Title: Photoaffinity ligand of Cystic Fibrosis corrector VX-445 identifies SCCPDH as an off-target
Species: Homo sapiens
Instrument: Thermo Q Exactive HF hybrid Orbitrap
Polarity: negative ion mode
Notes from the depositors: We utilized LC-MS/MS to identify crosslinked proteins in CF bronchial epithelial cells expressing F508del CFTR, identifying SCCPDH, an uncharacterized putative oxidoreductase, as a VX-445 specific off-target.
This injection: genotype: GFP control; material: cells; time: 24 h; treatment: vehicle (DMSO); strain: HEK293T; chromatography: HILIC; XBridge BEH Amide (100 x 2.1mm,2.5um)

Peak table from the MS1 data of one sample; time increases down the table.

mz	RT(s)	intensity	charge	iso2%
90.010	1142	6.1e4	-	-
107.025	1142	6.0e4	-	-
96.970	1142	2.2e5	-	-
112.985	1143	2.6e5	-	-
132.867	1143	1.5e5	-	-
112.985	1144	2.4e5	-	-
91.030	1145	3.6e4	-	-
96.970	1146	2.2e5	-	-
89.024	1146	1.9e5	-	-
134.046	1146	5.9e4	-	-
107.025	1149	5.7e4	-	-
104.025	1149	4.7e4	-	-
112.985	1150	2.5e5	-	-
90.010	1150	5.9e4	-	-
132.867	1151	1.4e5	-	-
89.024	1151	1.7e5	-	-
78.959	1152	7.7e4	-	-
107.025	1152	5.9e4	-	-
132.867	1154	1.4e5	-	-
96.970	1154	2.1e5	-	-
146.965	1155	8.7e4	-	-
89.024	1156	1.8e5	-	-
134.047	1156	5.6e4	-	-
112.985	1157	2.5e5	-	-
132.867	1157	1.3e5	-	-
104.025	1157	4.5e4	-	-
96.969	1158	2.2e5	-	-
174.956	1158	1.6e5	-	-
146.965	1159	8.7e4	-	-
89.024	1160	1.8e5	-	-
78.959	1160	7.7e4	-	-
91.030	1160	3.6e4	-	-
146.965	1161	8.5e4	-	-
106.041	1161	8.3e4	1	-
89.024	1164	1.8e5	-	-
112.985	1164	2.5e5	-	-
107.025	1165	5.8e4	-	-
90.010	1165	5.4e4	-	-
190.928	1166	5.5e4	-	-
116.928	1166	4.2e4	-	-
174.956	1166	1.6e5	-	-
164.956	1166	3.8e4	-	-
132.867	1168	1.4e5	-	-
146.965	1169	8.9e4	-	-
134.046	1169	6.2e4	-	-
109.040	1169	4.3e4	-	-
89.024	1169	1.9e5	-	-
96.969	1170	2.1e5	-	-
134.046	1175	6.2e4	-	-
107.025	1177	5.8e4	-	-
90.010	1177	5.7e4	-	-
134.046	1177	6.2e4	-	-
89.024	1178	2.0e5	-	-
78.959	1179	7.6e4	-	-
134.046	1181	5.7e4	-	-
91.030	1181	3.3e4	-	-
112.985	1183	2.7e5	-	-
134.046	1183	6.5e4	-	-
134.046	1184	6.6e4	-	-
96.970	1186	2.0e5	-	-
164.956	1186	4.0e4	-	-
190.928	1186	5.4e4	-	-
78.959	1187	7.3e4	-	-
89.024	1188	1.8e5	-	-
146.965	1188	9.1e4	-	-
134.046	1190	6.4e4	-	-
90.010	1190	5.7e4	-	-
89.024	1190	1.9e5	-	-
146.965	1191	8.7e4	-	-
174.955	1192	1.5e5	-	-
96.970	1193	2.1e5	-	-
174.956	1193	1.4e5	-	-
89.024	1195	1.7e5	-	-
89.024	1200	1.8e5	-	-
78.959	1202	6.9e4	-	-
96.970	1203	2.0e5	-	-
89.024	1203	1.9e5	-	-
132.867	1203	1.3e5	-	-
107.025	1203	5.8e4	-	-
89.024	1207	1.9e5	-	-
146.965	1208	8.8e4	-	-
132.867	1210	1.3e5	-	-
107.025	1212	5.3e4	-	-
112.985	1212	2.7e5	-	-
134.046	1213	6.1e4	-	-
146.965	1214	8.9e4	-	-
78.959	1214	7.2e4	-	-
112.985	1216	2.6e5	-	-
132.867	1217	1.3e5	-	-
107.024	1218	5.5e4	-	-
78.959	1218	7.3e4	-	-
96.970	1218	2.0e5	-	-
112.985	1220	2.4e5	-	-
190.928	1221	5.1e4	-	-
112.985	1222	2.6e5	-	-
89.024	1222	1.9e5	-	-
96.970	1223	2.0e5	-	-
146.965	1224	8.8e4	-	-
90.010	1224	5.6e4	-	-
134.046	1225	5.8e4	-	-
112.985	1226	2.7e5	-	-
107.025	1226	5.6e4	1	-
91.030	1227	3.4e4	-	-
96.969	1228	2.0e5	-	-
146.965	1229	9.2e4	-	-
112.985	1230	2.6e5	-	-
90.010	1232	5.2e4	-	-
78.959	1233	6.8e4	-	-
89.024	1234	1.8e5	-	-
112.985	1236	2.8e5	-	-
78.959	1236	7.0e4	-	-
107.025	1237	5.4e4	-	-
104.025	1237	4.2e4	-	-
96.970	1238	2.0e5	-	-
132.867	1238	1.3e5	-	-
134.046	1238	5.6e4	-	-
106.040	1238	1.1e5	-	-
174.955	1239	1.3e5	-	-
112.985	1239	2.6e5	-	-
112.985	1241	2.7e5	-	-
96.970	1241	1.9e5	-	-
132.867	1242	1.3e5	-	-
107.024	1243	5.4e4	1	-
174.956	1244	1.3e5	-	-
112.985	1245	2.7e5	-	-
132.867	1245	1.3e5	-	-
112.985	1249	2.7e5	-	-
146.965	1251	9.2e4	-	-
112.985	1251	2.7e5	-	-
90.010	1251	5.4e4	-	-
89.024	1252	1.8e5	-	-
96.970	1253	1.9e5	-	-
112.985	1254	2.6e5	-	-
146.965	1257	9.2e4	-	-
78.959	1257	7.4e4	-	-
90.010	1257	5.4e4	-	-
89.024	1258	1.8e5	-	-
134.046	1259	6.0e4	1	-
132.867	1262	1.3e5	-	-
107.025	1263	5.4e4	-	-
89.024	1264	1.8e5	-	-
112.985	1265	2.7e5	-	-
146.965	1266	9.2e4	-	-
96.970	1267	1.9e5	-	-
132.867	1267	1.2e5	-	-
112.985	1267	2.8e5	-	-
89.024	1268	1.7e5	-	-
89.024	1269	1.6e5	-	-
78.959	1270	7.1e4	-	-
164.956	1274	4.0e4	-	-
132.867	1275	1.3e5	-	-
78.959	1277	6.9e4	-	-
96.970	1280	1.8e5	-	-
96.970	1285	1.8e5	-	-
96.970	1286	1.8e5	-	-
146.965	1290	9.1e4	-	-
89.024	1291	1.8e5	-	-
96.970	1294	1.8e5	-	-
112.985	1296	2.8e5	-	-
109.040	1300	4.0e4	-	-
96.970	1301	1.7e5	-	-
89.024	1301	1.7e5	-	-
96.970	1303	1.7e5	-	-
89.024	1304	1.7e5	-	-
78.959	1310	6.6e4	-	-
96.970	1311	1.7e5	-	-
174.955	1314	1.1e5	-	-
146.965	1314	9.0e4	-	-
96.970	1315	1.7e5	-	-
78.959	1322	6.3e4	-	-
96.970	1322	1.8e5	-	-
89.024	1326	1.8e5	-	-
146.965	1328	9.1e4	-	-
94.995	1344	2.6e4	-	-
132.867	1345	1.3e5	-	-
90.010	1346	5.1e4	-	-
89.024	1351	1.7e5	-	-
96.970	1352	1.6e5	-	-
96.970	1356	1.6e5	-	-
96.970	1358	1.6e5	-	-
106.040	1377	1.3e5	-	-
96.969	1394	1.5e5	-	-
89.024	1395	1.8e5	-	-
112.985	1395	2.8e5	-	-
106.041	1399	9.7e4	-	-
106.041	1405	1.1e5	-	-
96.970	1411	1.5e5	-	-
106.041	1418	1.3e5	-	-
106.041	1444	1.1e5	-	-
89.024	1450	1.7e5	-	-
106.041	1462	9.2e4	-	-
106.040	1486	8.7e4	-	-
106.041	1491	8.4e4	-	-
89.024	1507	1.6e5	-	-
106.041	1510	1.0e5	-	-
106.040	1515	1.1e5	-	-
96.970	1517	1.1e5	-	-
106.041	1521	1.1e5	-	-
89.024	1523	1.6e5	-	-
106.040	1526	1.7e5	-	-
